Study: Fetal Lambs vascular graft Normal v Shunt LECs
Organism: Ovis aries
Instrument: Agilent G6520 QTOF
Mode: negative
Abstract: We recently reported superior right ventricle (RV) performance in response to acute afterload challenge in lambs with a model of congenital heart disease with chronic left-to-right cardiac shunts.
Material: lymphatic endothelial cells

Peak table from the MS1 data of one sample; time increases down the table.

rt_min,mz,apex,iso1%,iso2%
10.72,311.172,8.1e2,-,-
10.74,156.954,8.5e2,-,-
10.77,325.186,8.3e2,-,-
10.79,414.815,9.6e2,-,-
10.81,264.927,1.1e3,-,-
10.81,1031.013,7.8e2,-,-
10.82,199.169,1.2e3,-,-
10.82,129.091,1.1e3,-,-
10.84,177.035,9.1e2,-,-
10.86,156.950,1.1e3,-,-
10.86,396.832,1.0e3,-,-
10.87,412.819,1.3e3,-,-
10.87,410.825,1.3e3,-,-
10.89,130.993,1.0e3,-,-
10.92,256.236,1.6e3,-,-
10.92,408.832,1.1e3,-,-
10.92,182.963,9.2e2,-,-
10.94,252.902,1.4e3,-,-
10.94,807.989,1.3e3,-,-
10.94,969.007,1.1e3,-,-
10.94,256.901,9.9e2,-,-
10.94,263.991,8.3e2,-,-
10.94,130.991,8.2e2,-,-
10.97,400.795,1.4e3,-,-
10.97,691.975,1.2e3,-,-
10.97,426.833,7.9e2,-,-
10.99,232.922,1.2e3,-,-
10.99,182.859,1.0e3,-,-
11.01,162.974,1.3e3,-,-
11.01,178.865,1.2e3,-,-
11.02,194.934,1.1e3,-,-
11.02,422.841,1.1e3,-,-
11.02,184.959,9.6e2,-,-
11.02,126.999,8.5e2,-,-
11.02,235.182,7.9e2,-,-
11.06,398.804,1.1e3,-,-
11.06,262.930,9.3e2,-,-
11.11,176.991,1.5e3,-,-
11.11,256.899,1.1e3,-,-
11.11,201.112,1.1e3,-,-
11.12,232.926,8.9e2,-,-
11.14,410.831,1.1e3,-,-
11.16,156.953,1.1e3,-,-
11.17,424.838,8.8e2,-,-
11.17,352.854,8.0e2,-,-
11.19,265.150,9.9e2,-,-
11.19,474.831,7.9e2,-,-
11.21,134.875,1.6e3,-,-
11.22,414.811,9.6e2,-,-
11.22,968.997,8.5e2,-,-
11.22,311.169,8.3e2,-,-
11.24,204.913,1.5e3,-,-
11.24,199.172,9.4e2,-,-
11.26,115.076,1.1e3,-,-
11.27,334.894,1.2e3,-,-
11.29,400.794,1.5e3,-,-
11.29,400.855,8.2e2,-,-
11.31,162.974,1.2e3,-,-
11.36,396.218,8.0e2,-,-
11.37,252.904,1.2e3,-,-
11.37,134.977,1.1e3,-,-
11.39,194.937,1.2e3,-,-
11.39,882.998,8.1e2,-,-
11.42,199.169,1.0e3,-,-
11.42,230.985,7.9e2,-,-
11.44,807.991,1.0e3,-,-
11.44,168.835,1.0e3,-,-
11.46,204.913,1.4e3,-,-
11.46,156.953,1.0e3,-,-
11.46,249.975,9.9e2,-,-
11.49,127.001,1.3e3,-,-
11.49,408.835,1.0e3,-,-
11.52,134.975,1.2e3,-,-
11.54,98.952,1.3e3,-,-
11.54,173.957,8.1e2,-,-
11.54,198.967,8.0e2,-,-
11.56,969.005,1.1e3,-,-
11.56,262.931,1.0e3,-,-
11.57,162.976,1.4e3,-,-
11.57,232.924,9.8e2,-,-
11.57,129.091,7.8e2,-,-
11.59,138.943,1.3e3,-,-
11.61,334.895,1.3e3,-,-
11.64,235.178,1.1e3,-,-
11.64,284.269,8.2e2,-,-
11.67,262.929,1.1e3,-,-
11.67,474.833,8.3e2,-,-
11.69,396.835,1.1e3,-,-
11.71,204.915,1.3e3,-,-
11.72,394.844,1.0e3,-,-
11.72,392.849,8.7e2,-,-
11.74,404.790,8.0e2,-,-
11.76,420.849,8.5e2,-,-
11.76,352.857,7.8e2,-,-
11.77,264.929,8.9e2,-,-
11.77,180.995,7.8e2,-,-
11.81,202.989,1.3e3,-,-
11.81,284.264,1.0e3,-,-
11.84,766.011,1.2e3,-,-
11.86,252.902,1.3e3,-,-
11.86,400.856,1.1e3,-,-
11.87,180.987,7.9e2,-,-
11.89,472.834,7.7e2,-,-
11.91,400.792,1.4e3,-,-
11.96,233.044,1.0e3,-,-
11.96,227.202,9.5e2,-,-
11.97,180.861,1.1e3,-,-
11.97,256.899,1.1e3,-,-
11.97,194.931,9.6e2,-,-
11.99,233.045,1.2e3,-,-
11.99,98.952,1.1e3,-,-
12.01,256.902,9.0e2,-,-
12.02,412.822,1.2e3,-,-
12.04,410.825,1.5e3,-,-
12.06,263.035,1.4e3,-,-
12.07,134.982,1.2e3,-,-
12.11,422.838,8.5e2,-,-
12.12,254.899,1.5e3,-,-
12.12,262.929,1.3e3,-,-
12.14,408.831,1.3e3,-,-
12.16,204.912,1.6e3,-,-
12.19,227.199,8.4e2,-,-
12.21,882.993,8.5e2,-,-
12.24,199.170,1.4e3,-,-
12.26,227.201,1.2e3,-,-
12.26,138.943,1.1e3,-,-
12.26,156.950,8.6e2,-,-
12.27,179.013,1.4e3,-,-
12.29,202.986,1.1e3,-,-
12.34,396.833,1.1e3,-,-
12.34,235.181,9.7e2,-,-
12.36,398.801,1.4e3,-,-
12.36,168.835,1.2e3,-,-
12.36,394.840,8.3e2,-,-
12.36,406.835,7.9e2,-,-
12.41,484.861,8.9e2,-,-
12.44,402.790,1.4e3,-,-
12.44,256.898,1.1e3,-,-
12.44,138.019,8.5e2,-,-
12.46,176.044,1.1e3,-,-
12.46,202.992,1.0e3,-,-
12.49,412.819,1.5e3,-,-
12.49,252.903,1.4e3,-,-
12.51,204.913,1.4e3,-,-
12.52,398.809,1.0e3,-,-
12.52,162.981,9.6e2,-,-
12.52,280.235,8.1e2,-,-
12.54,410.824,1.3e3,23,-
12.54,185.153,7.9e2,-,-
12.56,138.941,1.1e3,-,-
12.56,178.864,9.7e2,-,-
12.56,264.928,7.8e2,-,-
12.59,408.831,1.1e3,-,-
12.59,202.990,1.1e3,-,-
12.59,433.293,9.3e2,-,-
12.62,396.835,1.1e3,-,-
12.64,394.844,1.0e3,-,-
12.64,228.932,1.0e3,-,-
12.67,766.011,1.0e3,-,-
12.67,176.043,9.9e2,-,-
12.67,406.840,9.6e2,-,-
12.67,580.253,8.1e2,-,-
12.69,235.180,8.8e2,-,-
12.71,262.931,1.1e3,-,-
12.74,280.236,8.0e2,-,-
12.74,1031.020,7.8e2,-,-
12.76,176.990,1.4e3,-,-
12.77,134.981,9.0e2,-,-
12.79,156.948,7.7e2,-,-
12.81,402.788,9.7e2,-,-
12.84,228.937,7.9e2,-,-
12.86,398.814,1.1e3,-,-
12.92,135.971,8.8e2,-,-
12.94,396.830,1.1e3,-,-
12.96,194.938,9.9e2,-,-
12.96,978.978,9.1e2,-,-
12.99,180.863,9.7e2,-,-
12.99,414.813,9.4e2,-,-
13.01,400.795,1.3e3,-,-
13.01,414.818,7.9e2,-,-
13.02,398.806,1.2e3,-,-
13.06,179.011,1.5e3,-,-
13.06,284.266,8.0e2,-,-
13.11,202.988,1.0e3,-,-
13.14,396.834,1.1e3,-,-
13.14,155.947,8.5e2,-,-
13.16,178.862,9.0e2,-,-
13.19,882.998,8.3e2,-,-
13.21,233.048,9.9e2,-,-
13.22,410.827,1.3e3,-,-
13.22,256.895,1.1e3,-,-
13.26,400.793,1.4e3,-,-
13.26,176.045,1.2e3,-,-
13.29,202.991,9.3e2,-,-
13.32,204.912,1.1e3,-,-
13.34,176.996,1.0e3,-,-
13.34,194.986,8.4e2,-,-
13.36,325.188,8.4e2,-,-
13.37,233.045,9.9e2,-,-
13.39,227.204,1.1e3,-,-
13.39,311.166,8.3e2,-,-
13.42,400.800,1.2e3,-,-
13.42,129.091,8.7e2,-,-
13.44,194.989,7.9e2,-,-
13.46,280.235,1.0e3,-,-
13.47,256.236,1.2e3,-,-
13.47,243.967,8.1e2,-,-
13.51,414.811,1.1e3,39,-
13.51,867.004,8.2e2,-,-
13.51,484.862,7.9e2,-,-
13.52,172.830,1.3e3,-,-
13.52,410.830,1.1e3,-,-
13.52,202.991,9.1e2,-,-
13.52,135.970,8.0e2,-,-
13.57,766.012,8.8e2,-,-
13.59,174.957,1.0e3,-,-
13.61,176.044,1.2e3,-,-
13.62,684.083,1.2e3,-,-
13.64,400.796,1.4e3,-,-
13.67,258.916,9.2e2,-,-
13.67,978.972,9.1e2,-,-
13.67,156.946,8.7e2,-,-
13.71,265.148,1.0e3,-,-
13.71,396.215,8.4e2,-,-
13.72,176.993,1.1e3,-,-
13.72,284.267,9.5e2,-,-
13.77,116.957,8.6e2,-,-
13.79,168.836,1.2e3,-,-
13.79,116.961,8.2e2,-,-
13.82,134.875,1.5e3,-,-
13.84,445.228,7.7e2,-,-
13.84,766.008,7.7e2,-,-
13.86,404.790,8.6e2,-,-
13.86,422.846,8.2e2,-,-
13.86,233.042,8.2e2,-,-
13.87,155.946,1.1e3,-,-
13.87,194.988,9.1e2,-,-
13.87,416.810,7.7e2,-,-
13.91,256.236,1.3e3,-,-
13.92,691.976,1.2e3,-,-
13.92,258.918,9.3e2,-,-
13.92,310.902,7.9e2,-,-
13.94,414.817,9.0e2,-,-
13.94,280.236,8.9e2,-,-
13.94,178.865,8.0e2,-,-
13.97,394.845,8.3e2,-,-
13.99,180.861,1.3e3,-,-
13.99,227.202,1.2e3,-,-
13.99,412.822,1.2e3,-,-
13.99,882.996,1.1e3,-,-
13.99,408.848,1.1e3,-,-
14.01,256.898,1.4e3,-,-
14.01,282.251,1.3e3,-,-
14.01,243.966,8.1e2,-,-
14.02,262.930,1.0e3,-,-
14.02,305.217,9.3e2,-,-
14.02,402.788,9.2e2,-,-
14.02,311.167,9.1e2,-,-
14.04,422.841,1.2e3,36,-
14.04,174.827,1.0e3,-,-
14.04,398.816,8.9e2,-,-
14.04,426.836,8.2e2,-,-
14.06,176.998,9.4e2,-,-
14.07,233.048,7.8e2,-,-
14.11,1031.980,1.6e3,-,-
14.11,424.838,1.1e3,-,-
14.11,174.959,1.1e3,-,-
14.11,978.979,9.6e2,-,-
14.11,426.829,9.2e2,-,-
14.11,188.935,8.6e2,-,-
14.12,201.025,1.5e3,-,-
14.12,284.269,9.3e2,-,-
14.12,325.185,8.8e2,-,-
14.12,176.992,7.9e2,-,-
14.14,178.976,1.5e3,-,-
14.14,258.917,9.4e2,-,-
14.17,174.956,9.7e2,-,-
14.19,908.052,1.5e3,-,-
14.19,414.812,1.4e3,-,-
14.19,416.813,8.4e2,-,-
14.19,165.008,8.0e2,-,-
14.39,134.874,1.4e3,-,-
14.39,227.201,1.1e3,-,-
14.39,414.817,9.6e2,-,-
14.39,262.928,7.8e2,-,-
14.40,420.846,9.5e2,-,-
14.40,138.939,8.8e2,-,-
14.40,1015.992,8.6e2,46,-
14.40,168.838,8.3e2,-,-
14.42,424.840,1.2e3,-,-
14.42,402.787,8.6e2,-,-
14.42,291.198,8.2e2,-,-
14.44,141.016,1.3e3,-,-
14.44,168.836,1.0e3,-,-
14.44,192.884,9.5e2,-,-
14.44,396.836,9.0e2,-,-
14.45,136.872,1.5e3,-,-
14.45,176.994,8.2e2,-,-
14.47,176.043,1.1e3,-,-
14.47,174.956,1.1e3,-,-
14.47,116.957,8.5e2,-,-
14.49,176.046,9.9e2,-,-
14.50,424.834,9.9e2,-,-
14.54,474.831,9.9e2,-,-
14.55,138.869,1.2e3,-,-
14.55,422.841,9.7e2,-,-
14.55,129.090,9.0e2,-,-
14.57,272.883,9.1e2,-,-
14.59,256.236,1.2e3,-,-
14.59,174.960,9.8e2,-,-
14.59,233.927,7.8e2,-,-
14.60,252.902,1.6e3,-,-
14.60,807.991,1.2e3,-,-
14.60,176.995,8.8e2,-,-
14.62,766.015,8.2e2,-,-
14.62,426.832,8.1e2,-,-
14.64,256.896,1.3e3,-,-
14.64,396.215,8.9e2,-,-
14.64,311.172,8.0e2,-,-
14.65,165.015,8.5e2,-,-
14.65,156.949,8.3e2,-,-
14.69,956.973,1.4e3,-,-
14.69,265.151,1.0e3,-,-
14.69,180.860,8.0e2,-,-
14.72,234.920,8.3e2,-,-
14.72,116.928,8.2e2,-,-
14.74,412.822,1.2e3,-,-
14.75,424.838,1.1e3,-,-
14.75,436.857,7.9e2,-,-
14.77,172.830,1.3e3,-,-
14.77,300.990,8.8e2,-,-
14.77,408.852,8.1e2,-,-
14.79,310.903,8.8e2,-,-
14.84,170.833,1.4e3,-,-
14.84,882.997,9.6e2,-,-
14.85,165.011,8.7e2,-,-
14.87,116.956,1.0e3,-,-
14.89,605.998,1.6e3,-,-
14.89,311.167,9.2e2,-,-
14.89,400.792,8.9e2,-,-
14.90,414.809,1.4e3,-,-
14.90,173.957,1.2e3,-,-
14.90,258.914,1.0e3,-,-
14.90,168.834,9.9e2,-,-
14.92,261.129,9.5e2,-,-
14.92,474.829,8.1e2,-,-
14.95,192.888,1.0e3,-,-
14.95,305.218,9.5e2,-,-
14.97,155.946,1.2e3,-,-
14.97,398.798,9.0e2,-,-
14.99,581.365,8.8e2,-,-
15.00,300.988,7.8e2,-,-
15.04,282.251,1.3e3,-,-
15.04,165.014,9.9e2,-,-
15.04,400.792,8.4e2,-,-
15.04,264.930,7.9e2,-,-
15.05,233.923,1.1e3,-,-
15.05,410.836,9.5e2,-,-
15.07,352.854,9.5e2,-,-
15.07,396.216,8.9e2,-,-
15.09,208.934,9.6e2,-,-
15.09,325.185,9.3e2,-,-
15.09,978.975,8.4e2,-,-
15.09,178.865,8.0e2,-,-
15.12,408.850,9.2e2,-,-
15.14,422.839,1.1e3,-,-
15.14,233.042,8.6e2,-,-
15.14,235.179,8.3e2,-,-
15.15,414.810,1.1e3,-,-
15.15,262.932,8.1e2,-,-
15.17,258.917,1.4e3,-,-
15.17,280.237,8.7e2,-,-
15.17,156.946,8.6e2,-,-
15.17,194.985,7.8e2,-,-
15.19,176.994,9.1e2,-,-
15.19,426.839,7.7e2,-,-
15.20,254.898,1.5e3,-,-
15.20,272.885,1.4e3,-,-
15.20,420.855,9.3e2,-,-
15.22,116.929,1.1e3,-,-
15.25,174.954,8.9e2,-,-
15.25,407.275,8.8e2,-,-
15.25,236.008,8.3e2,-,-
15.27,286.912,1.4e3,-,-
15.27,1015.987,9.4e2,-,-
15.27,311.173,8.4e2,-,-
15.32,201.025,1.4e3,-,-
15.32,300.993,8.3e2,-,-
15.32,426.832,8.2e2,-,-
15.34,252.904,1.4e3,-,-
15.34,396.848,8.9e2,-,-
15.34,291.200,8.3e2,-,-
15.35,416.813,7.8e2,-,-
15.37,310.900,1.1e3,-,-
15.42,254.900,1.6e3,-,-
15.42,265.148,1.6e3,-,-
15.42,410.836,1.1e3,-,-
15.42,156.949,9.1e2,-,-
15.44,134.875,1.0e3,-,-
15.44,406.861,9.1e2,-,-
